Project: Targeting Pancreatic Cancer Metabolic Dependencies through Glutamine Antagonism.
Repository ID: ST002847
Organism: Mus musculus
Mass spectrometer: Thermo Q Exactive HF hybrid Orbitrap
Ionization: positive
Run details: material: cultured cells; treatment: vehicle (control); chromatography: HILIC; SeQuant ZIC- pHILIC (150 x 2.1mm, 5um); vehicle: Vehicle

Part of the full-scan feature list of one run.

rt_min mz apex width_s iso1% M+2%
3.00 337.2364 1.6e5 13 - -
3.00 301.2156 1.3e5 18 - -
3.00 198.1851 1.1e5 19 - -
3.00 173.1647 8.3e4 24 - -
3.00 279.0613 6.6e4 19 - -
3.00 265.2157 5.2e4 14 - -
3.00 556.3954 4.3e4 21 - -
3.03 78.0467 1.2e5 9 - -
3.03 78.0354 1.2e5 36 - -
3.03 225.1958 5.3e4 20 - -
3.03 336.1799 3.8e4 28 - -
3.05 216.1954 1.9e5 15 - -
3.05 121.9084 1.6e5 10 - -
3.05 169.1221 6.1e4 11 - -
3.05 165.0908 4.9e4 10 - -
3.05 105.9539 4.7e4 14 - -
3.05 123.1168 4.5e4 13 - -
3.05 320.2297 4.4e4 6 - -
3.05 180.1744 4.4e4 9 - -
3.05 202.1799 4.0e4 16 - -
3.05 331.0014 3.5e4 14 - -
3.07 183.1015 2.2e5 13 - -
3.07 78.0465 1.5e5 22 - -
3.07 371.2279 9.0e4 17 - -
3.07 121.9562 6.6e4 13 - -
3.07 93.0703 3.7e4 6 - -
3.07 257.2217 3.4e4 8 - -
3.09 400.2431 1.2e5 116 - -
3.09 323.2057 9.1e4 11 - -
3.09 155.1064 7.3e4 21 - -
3.09 343.2948 4.7e4 17 - -
3.11 279.1697 9.3e4 14 - -
3.11 469.3107 8.2e4 32 - -
3.11 388.2529 6.1e4 11 - -
3.11 771.5712 4.1e4 19 - -
3.11 487.9037 3.5e4 22 - -
3.11 728.5198 3.3e4 20 - -
3.13 705.5807 7.4e4 25 - -
3.13 217.1543 6.3e4 15 - -
3.13 117.0911 6.1e4 15 - -
3.13 219.0947 5.7e4 18 - -
3.13 740.5554 4.4e4 6 - -
3.13 755.5389 4.1e4 11 - -
3.13 466.2917 3.9e4 18 - -
3.15 174.1487 9.4e4 14 - -
3.15 179.0636 8.4e4 15 - -
3.15 327.2004 7.4e4 10 - -
3.15 267.1796 5.7e4 10 - -
3.15 399.3459 3.2e4 8 - -
3.17 365.2060 1.6e5 216 - -
3.17 78.0474 1.3e5 13 - -
3.17 99.0920 6.0e4 9 - -
3.17 402.2047 5.3e4 11 - -
3.17 135.1014 4.3e4 6 - -
3.17 318.1693 4.0e4 17 - -
3.19 344.2270 1.8e5 11 - -
3.19 257.1490 9.4e4 143 - -
3.19 172.1330 6.0e4 27 - -
3.21 245.1856 2.0e5 10 - -
3.21 212.1640 1.6e5 10 - -
3.21 121.9522 1.5e5 20 - -
3.21 78.0247 1.2e5 18 - -
3.21 203.1389 1.1e5 11 - -
3.21 335.2209 6.0e4 11 - -
3.21 453.3422 5.2e4 13 - -
3.21 214.2524 4.4e4 25 - -
3.21 111.0918 3.6e4 6 - -
3.21 184.1692 3.5e4 6 - -
3.24 298.2733 2.2e5 44 20 -
3.24 280.2628 1.6e5 49 - -
3.24 313.1749 1.0e5 109 - -
3.24 185.1283 6.2e4 11 - -
3.24 179.1064 4.4e4 5 - -
3.24 123.0805 3.6e4 15 - -
3.26 342.2377 1.2e5 10 - -
3.26 259.0322 8.8e4 7 - -
3.26 215.1271 4.5e4 5 - -
3.26 116.0707 4.0e4 9 - -
3.26 274.2734 3.7e4 30 - -
3.28 255.0251 1.0e5 7 - -
3.28 265.1541 9.4e4 12 - -
3.28 124.0869 7.4e4 56 - -
3.28 85.0653 7.1e4 15 - -
3.28 352.7070 6.9e4 17 59 -
3.28 107.0857 5.5e4 29 - -
3.28 139.1115 4.0e4 8 - -
3.28 274.1757 3.9e4 8 - -
3.28 257.1643 3.8e4 71 - -
3.28 706.5919 3.8e4 17 - -
3.28 210.0873 3.5e4 8 - -
3.30 176.0737 2.2e5 5 - -
3.30 632.3022 1.7e5 8 41 -
3.30 121.9285 1.7e5 9 - -
3.30 256.1750 1.7e5 5 - -
3.30 180.0808 1.5e5 5 - -
3.30 121.9059 1.5e5 5 - -
3.30 198.1486 1.3e5 5 - -
3.30 184.0603 1.3e5 8 - -
3.30 185.1169 9.9e4 9 - -
3.30 149.0958 8.2e4 14 - -
3.30 328.2221 8.1e4 7 - -
3.30 279.1492 7.8e4 5 - -
3.30 120.0808 7.2e4 80 - -
3.30 121.1012 6.2e4 23 - -
3.30 133.0858 5.7e4 14 - -
3.30 165.0909 5.1e4 6 - -
3.30 340.2588 5.1e4 10 - -
3.30 201.1117 5.0e4 10 - -
3.30 302.2066 4.8e4 9 - -
3.30 181.0645 4.5e4 9 - -
3.30 109.0649 4.5e4 12 - -
3.30 140.1069 4.0e4 8 - -
3.30 156.1017 3.8e4 8 - -
3.33 121.9295 2.0e5 27 - -
3.33 78.0460 1.5e5 12 - -
3.33 204.1228 8.1e4 8 - -
3.33 117.1022 7.8e4 12 - -
3.33 342.2631 7.7e4 8 - -
3.33 220.0967 7.1e4 9 - -
3.33 142.0860 6.4e4 107 - -
3.33 288.1910 6.0e4 16 - -
3.33 158.1173 5.4e4 16 - -
3.33 265.0028 5.0e4 13 - -
3.33 574.3384 3.1e4 8 - -
3.35 149.0741 1.6e5 18 - -
3.35 355.2876 6.6e4 27 - -
3.35 428.0494 6.1e4 51 - -
3.35 78.0113 5.7e4 8 - -
3.35 380.1725 5.3e4 18 - -
3.35 170.1173 5.2e4 15 - -
3.35 78.0400 4.4e4 32 - -
3.35 121.9013 3.5e4 15 - -
3.37 121.9517 1.5e5 4 - -
3.37 758.6028 1.4e5 102 - -
3.37 749.6126 1.1e5 33 - -
3.37 261.1262 9.6e4 21 - -
3.37 731.5752 7.1e4 122 - -
3.37 279.1368 6.9e4 22 - -
3.37 142.1224 3.8e4 16 - -
3.37 487.8948 3.6e4 10 - -
3.37 160.0967 3.6e4 12 - -
3.39 78.0230 1.3e5 15 - -
3.39 212.0383 1.1e5 29 - -
3.39 215.0938 9.9e4 76 - -
3.39 121.9738 5.1e4 22 - -
3.39 835.6014 3.3e4 8 - -
3.41 231.1336 1.0e5 41 - -
3.41 345.6994 6.1e4 18 - -
3.41 281.2663 4.4e4 29 - -
3.41 365.3021 4.1e4 10 - -
3.41 187.1075 3.7e4 20 - -
3.41 422.1831 3.6e4 20 - -
3.41 113.1074 3.4e4 10 - -
3.41 776.5565 3.3e4 8 - -
3.41 676.4888 3.2e4 21 - -
3.43 638.5694 1.4e5 59 - -
3.43 283.2817 9.3e4 53 - -
3.43 613.5575 6.7e4 40 - -
3.43 824.6498 6.5e4 104 - -
3.43 78.0571 6.5e4 22 - -
3.43 756.5875 6.5e4 49 - -
3.43 228.1226 6.1e4 26 - -
3.43 740.5558 5.7e4 34 - -
3.43 139.0500 5.1e4 24 - -
3.43 828.6812 4.7e4 55 - -
3.43 78.0186 3.7e4 12 - -
3.43 767.5744 3.6e4 45 - -
3.43 627.5327 3.6e4 43 - -
3.43 821.6206 3.4e4 40 - -
3.43 799.6024 3.3e4 18 - -
3.45 213.0947 1.9e5 52 - -
3.45 78.0234 1.4e5 9 - -
3.45 749.6207 1.2e5 58 - -
3.45 78.0346 1.1e5 14 - -
3.45 267.1446 1.0e5 30 - -
3.45 213.0918 1.0e5 47 - -
3.45 487.7231 9.8e4 24 - -
3.45 121.9354 6.3e4 16 - -
3.45 125.0709 6.0e4 82 - -
3.45 810.6793 4.9e4 52 - -
3.45 700.5255 4.2e4 47 - -
3.45 137.0708 3.9e4 17 - -
3.45 631.5639 3.9e4 18 - -
3.45 605.5488 3.2e4 13 - -
3.47 121.9289 1.9e5 12 - -
3.47 212.0397 1.6e5 15 - -
3.47 396.1755 1.1e5 27 - -
3.47 383.9867 5.3e4 47 - -
3.47 237.9107 4.8e4 44 - -
3.47 237.1227 4.2e4 26 - -
3.47 608.4622 3.3e4 10 - -
3.47 186.0581 3.1e4 20 - -
3.47 578.2722 3.1e4 35 - -
3.50 121.9517 1.4e5 22 - -
3.50 78.0461 1.3e5 11 - -
3.50 423.1813 1.3e5 55 - -
3.50 212.1503 1.2e5 53 - -
3.50 445.1635 8.4e4 36 - -
3.50 121.8852 4.9e4 14 - -
3.50 780.5867 4.1e4 54 - -
3.50 598.5747 3.8e4 53 - -
3.50 690.5039 3.6e4 19 - -
3.52 157.1697 1.6e5 44 - -
3.52 78.0407 5.0e4 31 - -
3.52 620.5957 4.8e4 59 - -
3.52 212.2068 4.2e4 25 - -
3.52 211.9831 3.7e4 24 - -
3.52 430.0468 3.6e4 17 - -
3.54 194.0843 1.8e5 69 - -
3.54 121.9069 1.3e5 18 - -
3.54 250.0505 1.3e5 55 - -
3.54 771.5710 4.1e4 25 - -
3.54 121.9391 4.1e4 29 - -
3.54 132.1018 4.0e4 45 - -
3.54 254.2472 3.7e4 43 - -
3.54 378.1649 3.3e4 11 - -
3.54 152.0703 3.1e4 34 - -
3.56 702.5411 1.5e5 144 - -
3.56 612.5539 1.3e5 46 - -
3.56 581.5485 8.3e4 68 - -
3.56 198.0522 7.6e4 14 - -
3.56 628.6006 5.5e4 52 - -
3.56 236.0726 4.3e4 30 - -
3.56 211.3648 4.0e4 44 - -
3.56 577.5170 3.9e4 56 - -
3.56 190.0651 3.9e4 13 - -
3.56 818.6242 3.4e4 13 - -
3.56 846.6551 3.2e4 20 - -
3.59 241.1542 7.6e4 235 - -
3.59 186.1122 6.8e4 30 - -
3.59 647.6146 6.2e4 91 - -
3.59 102.1280 4.1e4 22 - -
3.59 689.5572 3.3e4 8 - -
3.61 78.0459 1.2e5 7 - -
3.61 227.1749 1.1e5 30 - -
3.61 162.0581 6.1e4 31 - -
3.61 129.0658 3.5e4 27 - -
3.61 637.5741 3.5e4 7 - -
3.63 78.0235 1.3e5 8 - -
3.63 262.0462 1.3e5 31 - -
3.63 213.1229 1.1e5 94 - -
3.63 166.0652 5.1e4 22 - -
3.63 222.0524 4.7e4 14 - -
3.63 826.6650 4.1e4 46 - -
3.63 187.1267 4.0e4 18 - -
3.63 72.0814 3.9e4 60 - -
3.63 129.1021 3.5e4 17 - -
3.65 121.9296 1.8e5 15 - -
3.65 121.9071 1.4e5 9 - -
3.65 78.0350 1.1e5 18 - -
3.65 78.0463 1.1e5 9 - -
3.65 267.1333 3.2e4 21 - -
3.67 646.6113 1.0e5 72 - -
3.70 151.0863 4.6e4 30 - -
3.70 331.0013 3.5e4 46 - -
3.70 385.9842 3.3e4 27 - -
3.72 190.0499 3.4e4 19 - -
3.74 166.0860 6.5e4 24 - -
3.74 272.2578 3.6e4 56 - -
3.76 649.6299 9.9e4 101 - -
3.76 384.2199 6.0e4 95 - -
3.76 214.1013 5.4e4 32 - -
3.76 396.9009 5.2e4 11 - -
3.76 295.1282 4.4e4 44 - -
3.76 624.5911 3.8e4 33 - -
3.76 778.5714 3.7e4 39 - -
3.76 211.9831 3.7e4 37 - -
3.76 368.4241 3.2e4 29 - -
3.78 78.0465 1.3e5 16 - -
3.78 121.9087 1.3e5 10 - -
3.78 212.1508 1.2e5 28 - -
3.78 487.7303 8.8e4 9 - -
3.78 136.0616 6.6e4 100 - -
3.78 78.0124 5.7e4 24 - -
3.78 78.0581 5.7e4 14 - -
3.78 631.6195 4.6e4 48 - -
3.78 147.0550 4.0e4 15 - -
3.78 170.0961 3.6e4 25 - -
3.78 395.3984 3.5e4 36 - -
3.78 844.6747 3.3e4 33 - -
3.80 270.9413 2.3e5 13 - -
3.80 168.9927 3.9e4 11 - -
3.80 398.8981 3.5e4 5 - -
3.80 285.2418 3.3e4 28 - -
3.80 835.6012 3.1e4 40 - -
3.82 121.9535 1.2e5 12 - -
3.82 169.0758 1.1e5 19 - -
3.82 78.0466 9.5e4 8 - -
3.82 532.4375 6.9e4 33 - -
3.82 729.5600 6.3e4 77 - -
3.82 128.0706 3.1e4 14 - -
3.85 749.6216 1.2e5 36 - -
3.85 272.9397 1.0e5 12 - -
3.85 630.6164 9.1e4 101 - -
3.85 639.5733 6.7e4 59 - -
3.85 798.5979 6.0e4 57 - -
3.85 147.9834 5.9e4 96 - -
3.85 243.1487 3.7e4 84 - -
3.85 202.1797 3.2e4 39 - -
3.87 121.9284 1.5e5 17 - -
3.87 121.9507 1.4e5 8 - -
3.87 121.9070 1.3e5 14 - -
3.87 78.0233 1.2e5 13 - -
3.87 78.0448 9.2e4 9 - -
3.87 776.6057 4.7e4 81 - -
3.87 694.5628 3.8e4 40 - -
3.87 762.5255 3.7e4 22 - -
3.87 366.2094 3.7e4 26 - -
3.87 204.0869 3.4e4 17 - -
3.87 150.0265 3.2e4 37 - -
3.87 120.0556 3.2e4 12 - -
3.87 471.1032 3.1e4 9 - -
3.89 100.0760 2.3e5 26 - -
3.89 263.9803 9.0e4 55 - -
3.89 168.1228 4.0e4 23 - -
3.89 563.5381 3.7e4 55 - -
3.89 121.9130 3.4e4 23 - -
3.91 487.7214 8.5e4 14 - -
3.91 89.0601 5.6e4 29 - -
3.91 78.0376 5.4e4 6 - -
3.91 734.5991 5.1e4 93 - -
3.91 672.6113 4.8e4 57 - -
3.91 110.0602 3.8e4 37 - -
3.91 212.2068 3.6e4 45 - -
3.94 78.0349 9.2e4 7 - -
3.94 78.0576 5.0e4 12 - -
3.94 256.2992 3.3e4 35 - -
3.94 97.0763 3.3e4 27 - -
3.96 121.9076 1.2e5 10 - -
3.96 823.6375 4.1e4 29 - -
3.96 180.1015 3.2e4 16 - -
3.96 604.5363 3.2e4 40 - -
3.96 151.0322 3.1e4 9 - -
3.99 144.0653 1.6e5 30 - -
3.99 78.0236 1.3e5 10 - -
3.99 121.9519 1.2e5 13 - -
3.99 78.0466 1.2e5 7 - -
3.99 270.3148 1.2e5 161 - -
3.99 302.3045 1.2e5 75 - -
3.99 355.0622 1.0e5 28 - -
3.99 78.0354 1.0e5 10 - -
3.99 78.0114 5.7e4 44 - -
3.99 611.5592 4.0e4 51 - -
3.99 265.9786 3.9e4 51 - -
4.04 78.0235 1.1e5 23 - -
4.04 203.1387 3.4e4 17 - -
4.06 192.0687 1.5e5 29 - -
4.06 86.0605 1.2e5 23 - -
4.06 137.0707 5.6e4 29 - -
4.06 356.0660 3.6e4 15 - -
4.06 314.2762 3.1e4 13 - -
4.08 140.0105 3.7e4 45 - -
4.11 181.1081 9.6e4 21 - -
4.11 298.0960 9.5e4 26 - -
4.11 212.0397 8.5e4 18 - -
4.13 121.9524 9.9e4 8 - -
4.13 134.0810 4.5e4 25 - -
4.15 121.9503 1.3e5 5 - -
4.15 78.0342 1.1e5 8 - -
4.15 211.1187 8.6e4 29 - -
4.15 148.0425 5.9e4 14 - -
4.15 115.0253 4.5e4 28 - -
4.15 666.6010 3.8e4 15 - -
4.15 128.0705 3.6e4 8 - -
4.15 582.5521 3.3e4 46 - -
4.17 749.6213 1.5e5 9 - -
4.17 86.0453 1.0e5 28 - -
4.17 152.0496 6.3e4 18 - -
4.17 487.7329 5.9e4 12 - -
4.17 78.0581 5.2e4 9 - -
4.17 150.0581 4.8e4 25 - -
4.17 755.5751 4.5e4 80 - -
4.17 179.0410 4.2e4 25 - -
4.17 214.1796 4.0e4 55 - -
4.17 170.0961 3.5e4 8 - -
4.17 781.5529 3.2e4 12 - -
4.19 133.0357 7.8e4 20 - -
4.19 111.0554 6.0e4 34 - -
4.19 298.3461 3.8e4 61 - -
4.19 175.0250 3.1e4 25 - -
4.22 121.9077 1.3e5 25 - -
4.22 271.3181 3.4e4 24 - -
4.22 146.0632 3.2e4 9 - -
4.24 705.5790 5.5e4 13 - -
4.24 237.9105 5.4e4 30 - -
4.27 78.0238 1.8e5 7 - -
4.27 78.0462 1.6e5 8 - -
4.27 78.0343 8.3e4 17 - -
4.27 130.0320 6.9e4 30 - -
4.27 515.4115 4.0e4 32 - -
4.29 78.0457 2.3e5 7 - -
4.29 121.9512 2.2e5 7 - -
4.29 121.9067 2.1e5 7 - -
4.29 123.0054 2.0e5 8 - -
4.29 78.0350 1.6e5 11 - -
4.29 78.0346 1.6e5 12 - -
4.29 78.0114 7.0e4 22 - -
4.29 121.9735 6.2e4 11 - -
4.29 174.0548 6.1e4 39 - -
4.29 216.7653 4.4e4 11 - -
